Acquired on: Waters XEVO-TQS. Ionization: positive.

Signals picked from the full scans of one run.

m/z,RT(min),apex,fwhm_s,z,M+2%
359.858,6.64,1.3e8,165,-,-
359.794,6.64,1.3e8,165,-,-
359.730,6.64,1.3e8,165,-,-
360.498,6.64,1.3e8,171,-,-
360.434,6.64,1.3e8,169,-,-
360.370,6.64,1.3e8,167,-,-
360.306,6.64,1.3e8,165,-,-
359.666,6.64,1.3e8,167,-,-
359.602,6.64,1.3e8,169,-,-
359.538,6.64,1.3e8,171,-,-
359.474,6.64,1.3e8,179,-,-
656.808,6.64,1.3e8,24,-,-
656.679,6.64,1.3e8,24,-,-
656.615,6.64,1.3e8,24,-,-
656.551,6.64,1.3e8,24,-,-
656.487,6.64,1.3e8,22,-,-
656.871,6.64,1.3e8,24,-,-
657.064,6.64,1.3e8,22,-,-
657.000,6.64,1.3e8,22,-,-
656.935,6.64,1.3e8,24,-,-
655.335,6.64,1.3e8,20,-,-
657.192,6.64,1.3e8,20,-,-
657.128,6.64,1.3e8,22,-,-
656.743,6.64,1.3e8,24,-,-
361.138,6.64,1.3e8,177,-,-
654.503,6.64,1.3e8,22,-,-
654.951,6.64,1.3e8,24,-,-
654.887,6.64,1.3e8,24,-,-
654.823,6.64,1.3e8,24,-,-
654.759,6.64,1.3e8,24,-,-
654.695,6.64,1.3e8,24,-,-
654.631,6.64,1.3e8,24,-,-
361.587,6.64,1.3e8,165,-,-
655.015,6.64,1.3e8,24,-,-
361.202,6.64,1.3e8,177,-,-
361.266,6.64,1.3e8,173,-,-
361.331,6.64,1.3e8,173,-,-
361.395,6.64,1.3e8,171,-,-
361.459,6.64,1.3e8,169,-,-
361.523,6.64,1.3e8,169,-,-
655.079,6.64,1.3e8,24,-,-
655.143,6.64,1.3e8,24,-,-
657.256,6.64,1.3e8,20,-,-
655.591,6.64,1.3e8,20,-,-
655.399,6.64,1.3e8,16,-,-
655.463,6.64,1.3e8,20,-,-
657.320,6.64,1.3e8,18,-,-
655.655,6.64,1.3e8,22,-,-
657.384,6.64,1.3e8,18,-,-
656.423,6.64,1.3e8,18,-,-
657.576,6.64,1.3e8,18,-,-
657.448,6.64,1.2e8,20,-,-
655.783,6.64,1.2e8,16,-,-
657.512,6.64,1.2e8,20,-,-
654.439,6.64,1.2e8,20,-,-
655.847,6.64,1.1e8,20,-,-
655.527,6.68,1.3e8,18,-,-
655.271,6.68,1.3e8,22,-,-
654.567,6.68,1.3e8,22,-,-
655.207,6.68,1.3e8,22,-,-
655.719,6.68,1.2e8,16,-,-
657.640,6.68,1.2e8,18,-,-
657.704,6.68,1.1e8,18,-,-
144.637,6.85,1.3e8,314,-,-
144.701,6.85,1.3e8,186,-,-
144.765,6.85,1.3e8,320,-,-
144.829,6.85,1.3e8,324,-,-
144.893,6.85,1.3e8,188,-,-
144.957,6.85,1.3e8,324,-,-
145.021,6.85,1.3e8,324,-,-
145.085,6.85,1.3e8,188,-,-
145.149,6.85,1.3e8,188,-,-
145.213,6.85,1.3e8,186,-,-
144.573,6.88,1.3e8,184,-,-
145.277,6.88,1.3e8,186,-,-
146.878,6.95,1.3e8,175,-,-
146.942,6.95,1.3e8,175,-,-
147.006,6.95,1.3e8,175,-,-
145.341,6.95,1.3e8,179,-,-
543.167,6.98,1.3e8,8,-,-
543.231,6.98,1.3e8,8,-,-
144.509,6.98,1.3e8,179,-,-
543.935,6.98,1.3e8,8,-,-
543.999,6.98,1.3e8,8,-,-
543.871,6.98,1.3e8,8,-,-
543.295,6.98,1.3e8,6,-,-
543.359,6.98,1.3e8,6,-,-
543.423,6.98,1.3e8,6,-,-
543.487,6.98,1.3e8,6,-,-
543.551,6.98,1.3e8,6,-,-
543.615,6.98,1.3e8,6,-,-
543.679,6.98,1.3e8,6,-,-
543.743,6.98,1.3e8,8,-,-
543.807,6.98,1.3e8,8,-,-
565.319,6.98,1.3e8,8,-,-
565.383,6.98,1.3e8,10,-,-
565.447,6.98,1.3e8,10,-,-
565.511,6.98,1.3e8,10,-,-
565.575,6.98,1.3e8,10,-,-
565.639,6.98,1.3e8,8,-,-
565.703,6.98,1.3e8,10,-,-
521.847,6.98,1.3e8,6,-,-
521.783,6.98,1.3e8,8,-,-
521.719,6.98,1.3e8,8,-,-
521.654,6.98,1.3e8,8,-,-
521.590,6.98,1.3e8,8,-,-
521.526,6.98,1.3e8,8,-,-
521.398,6.98,1.3e8,8,-,-
521.334,6.98,1.3e8,6,-,-
521.270,6.98,1.3e8,6,-,-
521.206,6.98,1.3e8,6,-,-
521.462,6.98,1.3e8,8,-,-
499.438,6.98,1.3e8,8,-,-
499.374,6.98,1.3e8,8,-,-
499.502,6.98,1.3e8,8,-,-
499.566,6.98,1.3e8,8,-,-
521.911,6.98,1.3e8,8,-,-
521.975,6.98,1.3e8,8,-,-
521.142,6.98,1.3e8,6,-,-
499.694,6.98,1.3e8,8,-,-
499.822,6.98,1.3e8,8,-,-
499.630,6.98,1.3e8,8,-,-
499.182,6.98,1.3e8,8,-,-
521.014,6.98,1.3e8,8,-,-
499.310,6.98,1.3e8,8,-,-
499.246,6.98,1.3e8,8,-,-
499.758,6.98,1.3e8,8,-,-
522.039,6.98,1.3e8,10,-,-
521.078,6.98,1.2e8,8,-,-
499.118,6.98,1.2e8,8,-,-
499.886,6.98,1.2e8,8,-,-
477.477,6.98,1.2e8,8,-,-
477.349,6.98,1.2e8,8,-,-
477.413,6.98,1.1e8,8,-,-
477.541,6.98,1.1e8,10,-,-
499.054,6.98,1.1e8,8,-,-
146.814,7.02,1.3e8,175,-,-
805.336,7.02,1.3e8,8,-,-
805.656,7.02,1.3e8,8,-,-
805.592,7.02,1.3e8,8,-,-
805.528,7.02,1.3e8,8,-,-
847.909,7.02,1.3e8,6,-,-
849.254,7.02,1.3e8,8,-,-
849.638,7.02,1.3e8,6,-,-
849.574,7.02,1.3e8,6,-,-
849.510,7.02,1.3e8,6,-,-
849.446,7.02,1.3e8,6,-,-
761.162,7.02,1.3e8,8,-,-
760.906,7.02,1.3e8,10,-,-
760.842,7.02,1.3e8,10,-,-
759.946,7.02,1.3e8,10,-,-
759.882,7.02,1.3e8,8,-,-
761.418,7.02,1.3e8,8,-,-
761.482,7.02,1.3e8,8,-,-
761.546,7.02,1.3e8,8,-,-
761.610,7.02,1.3e8,8,-,-
761.354,7.02,1.3e8,8,-,-
761.674,7.02,1.3e8,8,-,-
761.290,7.02,1.3e8,8,-,-
761.226,7.02,1.3e8,8,-,-
849.702,7.02,1.3e8,6,-,-
805.784,7.02,1.3e8,6,-,-
850.086,7.02,1.3e8,6,-,-
805.720,7.02,1.3e8,8,-,-
759.818,7.02,1.3e8,8,-,-
761.738,7.02,1.3e8,8,-,-
849.894,7.02,1.3e8,6,-,-
850.150,7.02,1.3e8,6,-,-
849.766,7.02,1.3e8,6,-,-
847.845,7.02,1.3e8,6,-,-
803.864,7.02,1.3e8,8,-,-
805.848,7.02,1.3e8,6,-,-
806.040,7.02,1.2e8,6,-,-
805.912,7.02,1.2e8,6,-,-
806.104,7.02,1.2e8,6,-,-
805.976,7.02,1.2e8,6,-,-
806.168,7.02,1.1e8,6,-,-
672.941,7.05,1.3e8,10,-,-
716.924,7.05,1.3e8,10,-,-
540.222,7.05,1.3e8,6,-,-
540.286,7.05,1.3e8,6,-,-
672.237,7.05,1.3e8,10,-,-
672.301,7.05,1.3e8,10,-,-
672.365,7.05,1.3e8,10,-,-
672.429,7.05,1.3e8,10,-,-
717.116,7.05,1.3e8,10,-,-
672.557,7.05,1.3e8,10,-,-
672.685,7.05,1.3e8,10,-,-
717.052,7.05,1.3e8,10,-,-
716.988,7.05,1.3e8,10,-,-
147.134,7.05,1.3e8,175,-,-
673.709,7.05,1.3e8,6,-,-
717.180,7.05,1.3e8,10,-,-
673.453,7.05,1.3e8,6,-,-
673.517,7.05,1.3e8,6,-,-
673.581,7.05,1.3e8,6,-,-
717.244,7.05,1.3e8,8,-,-
629.278,7.05,1.3e8,6,-,-
629.342,7.05,1.3e8,6,-,-
717.884,7.05,1.3e8,6,-,-
717.756,7.05,1.3e8,8,-,-
717.692,7.05,1.3e8,8,-,-
717.628,7.05,1.3e8,8,-,-
717.564,7.05,1.3e8,8,-,-
717.500,7.05,1.3e8,8,-,-
717.436,7.05,1.3e8,8,-,-
717.372,7.05,1.3e8,8,-,-
717.308,7.05,1.3e8,8,-,-
627.805,7.05,1.3e8,6,-,-
671.789,7.05,1.3e8,6,-,-
672.045,7.05,1.3e8,10,-,-
672.109,7.05,1.3e8,10,-,-
672.173,7.05,1.3e8,10,-,-
584.910,7.05,1.3e8,6,-,-
584.974,7.05,1.3e8,6,-,-
585.038,7.05,1.3e8,6,-,-
585.102,7.05,1.3e8,6,-,-
584.846,7.05,1.3e8,6,-,-
716.540,7.05,1.3e8,10,-,-
716.475,7.05,1.3e8,10,-,-
716.411,7.05,1.3e8,10,-,-
716.347,7.05,1.3e8,10,-,-
716.283,7.05,1.3e8,10,-,-
716.219,7.05,1.3e8,14,-,-
716.155,7.05,1.3e8,10,-,-
716.091,7.05,1.3e8,10,-,-
716.027,7.05,1.3e8,10,-,-
715.963,7.05,1.3e8,10,-,-
715.899,7.05,1.3e8,10,-,-
673.965,7.05,1.3e8,6,-,-
716.860,7.05,1.3e8,10,-,-
716.796,7.05,1.3e8,10,-,-
716.732,7.05,1.3e8,10,-,-
716.668,7.05,1.3e8,10,-,-
716.604,7.05,1.3e8,10,-,-
583.822,7.05,1.3e8,6,-,-
583.886,7.05,1.3e8,6,-,-
584.078,7.05,1.3e8,6,-,-
584.526,7.05,1.3e8,6,-,-
584.590,7.05,1.3e8,6,-,-
584.654,7.05,1.3e8,6,-,-
584.718,7.05,1.3e8,6,-,-
584.782,7.05,1.3e8,6,-,-
715.835,7.05,1.3e8,8,-,-
715.771,7.05,1.3e8,8,-,-
629.470,7.05,1.3e8,6,-,-
629.406,7.05,1.3e8,6,-,-
717.820,7.05,1.3e8,6,-,-
717.948,7.05,1.3e8,8,-,-
761.802,7.05,1.3e8,8,-,-
761.866,7.05,1.3e8,8,-,-
673.901,7.05,1.3e8,6,-,-
540.158,7.05,1.3e8,6,-,-
761.994,7.05,1.3e8,8,-,-
629.598,7.05,1.3e8,6,-,-
761.930,7.05,1.3e8,8,-,-
674.029,7.05,1.3e8,6,-,-
762.058,7.05,1.3e8,8,-,-
718.076,7.05,1.3e8,6,-,-
762.122,7.05,1.2e8,8,-,-
718.204,7.05,1.2e8,6,-,-
718.140,7.05,1.2e8,6,-,-
629.854,7.05,1.2e8,6,-,-
762.186,7.05,1.1e8,8,-,-
147.070,7.09,1.3e8,175,-,-
147.198,7.09,1.3e8,175,-,-
146.686,7.09,1.3e8,175,-,-
144.445,7.09,1.3e8,169,-,-
146.750,7.12,1.3e8,175,-,-
145.405,7.12,1.3e8,175,-,-
147.262,7.15,1.3e8,171,-,-
146.558,7.15,1.3e8,171,-,-
146.622,7.15,1.3e8,173,-,-
146.494,7.19,1.3e8,167,-,-
360.434,7.19,1.3e8,169,-,-
147.326,7.19,1.3e8,169,-,-
145.469,7.22,1.3e8,161,-,-
147.390,7.22,1.3e8,161,-,-
361.523,7.22,1.3e8,169,-,-
359.602,7.26,1.3e8,169,-,-
634.144,7.26,1.3e8,8,-,-
634.272,7.26,1.3e8,8,-,-
634.400,7.26,1.3e8,8,-,-
634.528,7.26,1.3e8,8,-,-
634.464,7.26,1.3e8,8,-,-
634.208,7.26,1.3e8,8,-,-
634.080,7.26,1.3e8,8,-,-
634.336,7.26,1.3e8,8,-,-
678.447,7.26,1.3e8,6,-,-
634.592,7.26,1.3e8,8,-,-
634.016,7.26,1.3e8,8,-,-
678.255,7.26,1.3e8,6,-,-
678.319,7.26,1.3e8,6,-,-
634.656,7.26,1.3e8,8,-,-
678.511,7.26,1.3e8,6,-,-
678.063,7.26,1.3e8,6,-,-
678.383,7.26,1.3e8,6,-,-
678.127,7.26,1.3e8,6,-,-
678.191,7.26,1.3e8,6,-,-
678.639,7.26,1.2e8,6,-,-
634.912,7.26,1.2e8,8,-,-
633.952,7.26,1.2e8,8,-,-
634.976,7.26,1.2e8,6,-,-
635.040,7.26,1.2e8,8,-,-
634.720,7.26,1.1e8,8,-,-
545.984,7.29,1.3e8,6,-,-
546.176,7.29,1.3e8,8,-,-
546.240,7.29,1.3e8,8,-,-
546.304,7.29,1.3e8,6,-,-
546.368,7.29,1.3e8,6,-,-
546.432,7.29,1.3e8,6,-,-
546.496,7.29,1.3e8,8,-,-
546.560,7.29,1.3e8,6,-,-
546.048,7.29,1.3e8,6,-,-
546.112,7.29,1.3e8,6,-,-
546.624,7.29,1.3e8,8,-,-
590.160,7.29,1.3e8,8,-,-
590.352,7.29,1.3e8,8,-,-
502.319,7.29,1.3e8,8,-,-
590.224,7.29,1.3e8,8,-,-
502.383,7.29,1.3e8,8,-,-
590.288,7.29,1.3e8,8,-,-
590.096,7.29,1.3e8,8,-,-
590.416,7.29,1.3e8,8,-,-
502.255,7.29,1.3e8,8,-,-
502.447,7.29,1.3e8,10,-,-
590.544,7.29,1.3e8,8,-,-
502.127,7.29,1.3e8,6,-,-
590.480,7.29,1.3e8,8,-,-
502.511,7.29,1.2e8,8,-,-
502.063,7.29,1.2e8,8,-,-
146.238,7.29,1.1e8,57,-,-
146.302,7.29,1.1e8,57,-,-
590.608,7.29,1.1e8,8,-,-
589.968,7.29,1.1e8,8,-,-
144.316,7.29,1.1e8,57,-,-
590.672,7.29,1.1e8,8,-,-
501.999,7.29,1.1e8,8,-,-
147.454,7.32,1.3e8,104,-,-
146.430,7.36,1.3e8,153,-,-
145.533,7.36,1.3e8,61,-,-
144.381,7.39,1.3e8,149,-,-
361.523,7.39,1.3e8,169,-,-
146.174,7.39,1.1e8,57,-,-
145.982,7.39,1.1e8,55,-,-
145.661,7.39,1.1e8,57,-,-
573.386,7.46,1.3e8,6,-,-
573.450,7.46,1.3e8,6,-,-
573.514,7.46,1.3e8,6,-,-
573.578,7.46,1.3e8,6,-,-
573.642,7.46,1.3e8,6,-,-
573.706,7.46,1.3e8,6,-,-
573.770,7.46,1.3e8,6,-,-
573.898,7.46,1.3e8,6,-,-
820.381,7.53,1.3e8,8,-,-
820.317,7.53,1.3e8,10,-,-
820.253,7.53,1.3e8,10,-,-
820.061,7.53,1.3e8,10,-,-
819.933,7.53,1.3e8,8,-,-
819.997,7.53,1.3e8,8,-,-
821.149,7.53,1.3e8,8,-,-
821.085,7.53,1.3e8,8,-,-
821.021,7.53,1.3e8,8,-,-
820.957,7.53,1.3e8,8,-,-
820.893,7.53,1.3e8,8,-,-
820.829,7.53,1.3e8,8,-,-
820.765,7.53,1.3e8,8,-,-
820.701,7.53,1.3e8,8,-,-
820.637,7.53,1.3e8,8,-,-
820.573,7.53,1.3e8,8,-,-
821.661,7.53,1.3e8,6,-,-
821.597,7.53,1.3e8,6,-,-
821.533,7.53,1.3e8,8,-,-
821.469,7.53,1.3e8,8,-,-
821.405,7.53,1.3e8,8,-,-
821.341,7.53,1.3e8,8,-,-
821.277,7.53,1.3e8,8,-,-
821.213,7.53,1.3e8,8,-,-
819.869,7.53,1.3e8,8,-,-
146.366,7.53,1.3e8,57,-,-
689.010,7.56,1.3e8,6,-,-
688.946,7.56,1.3e8,6,-,-
688.882,7.56,1.3e8,6,-,-
687.986,7.56,1.3e8,6,-,-
687.922,7.56,1.3e8,6,-,-
688.114,7.56,1.3e8,6,-,-
820.445,7.56,1.3e8,10,-,-
820.189,7.56,1.3e8,10,-,-
820.125,7.56,1.3e8,10,-,-
820.509,7.56,1.3e8,10,-,-
361.523,7.56,1.3e8,169,-,-
688.626,7.56,1.3e8,6,-,-
688.754,7.56,1.3e8,6,-,-
687.858,7.56,1.2e8,6,-,-
644.067,7.56,1.2e8,8,-,-
644.131,7.56,1.2e8,8,-,-
644.195,7.56,1.2e8,6,-,-
731.841,7.56,1.1e8,6,-,-
415.115,7.63,1.3e8,8,-,-
415.179,7.63,1.3e8,8,-,-
